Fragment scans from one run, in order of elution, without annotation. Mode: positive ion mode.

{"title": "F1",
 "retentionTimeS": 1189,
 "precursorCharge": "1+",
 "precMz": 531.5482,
 "peak_list": [
  {"m_z": 259.3129, "h": 11.2},
  {"m_z": 271.3130, "h": 100.0},
  {"m_z": 289.3253, "h": 17.0},
  {"m_z": 502.6799, "h": 3.0}
]}

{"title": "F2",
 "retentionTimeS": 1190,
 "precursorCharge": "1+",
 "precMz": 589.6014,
 "peak_list": [
  {"m_z": 135.0957, "h": 22.8},
  {"m_z": 149.1610, "h": 21.3},
  {"m_z": 153.1734, "h": 15.5},
  {"m_z": 159.0639, "h": 16.0},
  {"m_z": 173.1831, "h": 5.2},
  {"m_z": 229.1950, "h": 3.3},
  {"m_z": 403.3432, "h": 5.5},
  {"m_z": 404.3651, "h": 4.4},
  {"m_z": 459.2733, "h": 9.9},
  {"m_z": 461.4591, "h": 11.8},
  {"m_z": 479.2898, "h": 7.6},
  {"m_z": 504.1238, "h": 6.7},
  {"m_z": 513.5474, "h": 76.9},
  {"m_z": 516.2988, "h": 13.3},
  {"m_z": 531.4708, "h": 100.0},
  {"m_z": 544.2757, "h": 9.8},
  {"m_z": 571.0035, "h": 9.4}
]}

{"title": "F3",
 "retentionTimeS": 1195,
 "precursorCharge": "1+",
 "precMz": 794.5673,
 "peak_list": [
  {"m_z": 184.0639, "h": 28.7},
  {"m_z": 185.1479, "h": 5.3},
  {"m_z": 611.5590, "h": 22.5},
  {"m_z": 735.5371, "h": 100.0},
  {"m_z": 736.1653, "h": 4.5}
]}

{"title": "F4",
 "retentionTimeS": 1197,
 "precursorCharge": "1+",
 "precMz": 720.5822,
 "peak_list": [
  {"m_z": 184.0736, "h": 100.0},
  {"m_z": 185.0772, "h": 26.3},
  {"m_z": 186.0780, "h": 10.8}
]}

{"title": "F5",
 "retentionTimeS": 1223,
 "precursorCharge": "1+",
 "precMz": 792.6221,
 "peak_list": [
  {"m_z": 184.0815, "h": 27.3},
  {"m_z": 262.3292, "h": 3.0},
  {"m_z": 605.6499, "h": 5.6},
  {"m_z": 606.6891, "h": 9.7},
  {"m_z": 607.6687, "h": 50.1},
  {"m_z": 651.5927, "h": 100.0},
  {"m_z": 732.7537, "h": 7.2},
  {"m_z": 733.6490, "h": 18.3},
  {"m_z": 734.7427, "h": 64.6},
  {"m_z": 749.5452, "h": 9.0},
  {"m_z": 774.6507, "h": 6.7}
]}

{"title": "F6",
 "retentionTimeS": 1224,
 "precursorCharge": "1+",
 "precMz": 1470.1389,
 "peak_list": [
  {"m_z": 734.5793, "h": 59.2},
  {"m_z": 735.6097, "h": 100.0},
  {"m_z": 736.6045, "h": 51.4},
  {"m_z": 748.6324, "h": 8.2},
  {"m_z": 749.6703, "h": 12.6},
  {"m_z": 750.6708, "h": 8.3},
  {"m_z": 917.6453, "h": 3.8},
  {"m_z": 918.7097, "h": 4.2},
  {"m_z": 919.7362, "h": 4.3},
  {"m_z": 1411.0912, "h": 5.0}
]}

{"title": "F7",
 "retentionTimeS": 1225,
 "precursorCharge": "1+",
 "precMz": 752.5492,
 "peak_list": [
  {"m_z": 361.2866, "h": 6.9},
  {"m_z": 362.3383, "h": 10.1},
  {"m_z": 363.3306, "h": 6.7},
  {"m_z": 364.3105, "h": 77.5},
  {"m_z": 365.3206, "h": 100.0},
  {"m_z": 366.3280, "h": 42.7},
  {"m_z": 387.3339, "h": 25.9},
  {"m_z": 388.3432, "h": 54.7},
  {"m_z": 389.3444, "h": 36.7},
  {"m_z": 390.3068, "h": 24.8},
  {"m_z": 391.3345, "h": 39.1},
  {"m_z": 392.2831, "h": 25.6},
  {"m_z": 611.6619, "h": 4.9},
  {"m_z": 693.6580, "h": 7.0},
  {"m_z": 709.4934, "h": 13.1},
  {"m_z": 734.5417, "h": 59.0}
]}

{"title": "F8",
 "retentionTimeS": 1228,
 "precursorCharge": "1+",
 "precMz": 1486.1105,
 "peak_list": [
  {"m_z": 599.7186, "h": 3.6},
  {"m_z": 667.6821, "h": 32.4},
  {"m_z": 716.6394, "h": 7.4},
  {"m_z": 718.7284, "h": 20.3},
  {"m_z": 724.2770, "h": 3.6},
  {"m_z": 726.7319, "h": 93.0},
  {"m_z": 736.7615, "h": 3.0},
  {"m_z": 744.6750, "h": 4.7},
  {"m_z": 748.8031, "h": 11.3},
  {"m_z": 749.6425, "h": 5.0},
  {"m_z": 752.7368, "h": 16.2},
  {"m_z": 755.0549, "h": 6.6},
  {"m_z": 756.3181, "h": 7.8},
  {"m_z": 782.7565, "h": 100.0},
  {"m_z": 1106.4546, "h": 9.0},
  {"m_z": 1120.6807, "h": 4.6}
]}

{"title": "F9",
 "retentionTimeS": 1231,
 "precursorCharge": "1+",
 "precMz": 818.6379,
 "peak_list": [
  {"m_z": 184.0146, "h": 100.0},
  {"m_z": 578.3781, "h": 14.7},
  {"m_z": 633.7090, "h": 6.4},
  {"m_z": 677.5731, "h": 13.9},
  {"m_z": 760.5157, "h": 71.9}
]}

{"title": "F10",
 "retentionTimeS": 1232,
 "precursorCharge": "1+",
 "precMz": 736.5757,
 "peak_list": [
  {"m_z": 184.0734, "h": 100.0},
  {"m_z": 185.0770, "h": 26.3},
  {"m_z": 186.0779, "h": 11.1}
]}

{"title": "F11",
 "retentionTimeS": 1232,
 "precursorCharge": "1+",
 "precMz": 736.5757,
 "peak_list": [
  {"m_z": 184.0466, "h": 100.0},
  {"m_z": 185.0714, "h": 25.4},
  {"m_z": 186.0280, "h": 14.1}
]}

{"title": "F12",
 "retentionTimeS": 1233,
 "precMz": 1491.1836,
 "peak_list": [
  {"m_z": 730.7865, "h": 8.0},
  {"m_z": 731.6942, "h": 52.2},
  {"m_z": 760.6443, "h": 93.1},
  {"m_z": 774.6448, "h": 9.0},
  {"m_z": 942.8408, "h": 13.0},
  {"m_z": 943.7507, "h": 100.0}
]}

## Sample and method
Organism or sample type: Homo sapiens
MS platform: LTQ Orbitrap Velos
Preparation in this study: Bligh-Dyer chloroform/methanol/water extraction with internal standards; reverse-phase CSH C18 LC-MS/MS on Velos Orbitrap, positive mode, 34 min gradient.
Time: 48 h
Material: cells
Strain: HEK293T
Data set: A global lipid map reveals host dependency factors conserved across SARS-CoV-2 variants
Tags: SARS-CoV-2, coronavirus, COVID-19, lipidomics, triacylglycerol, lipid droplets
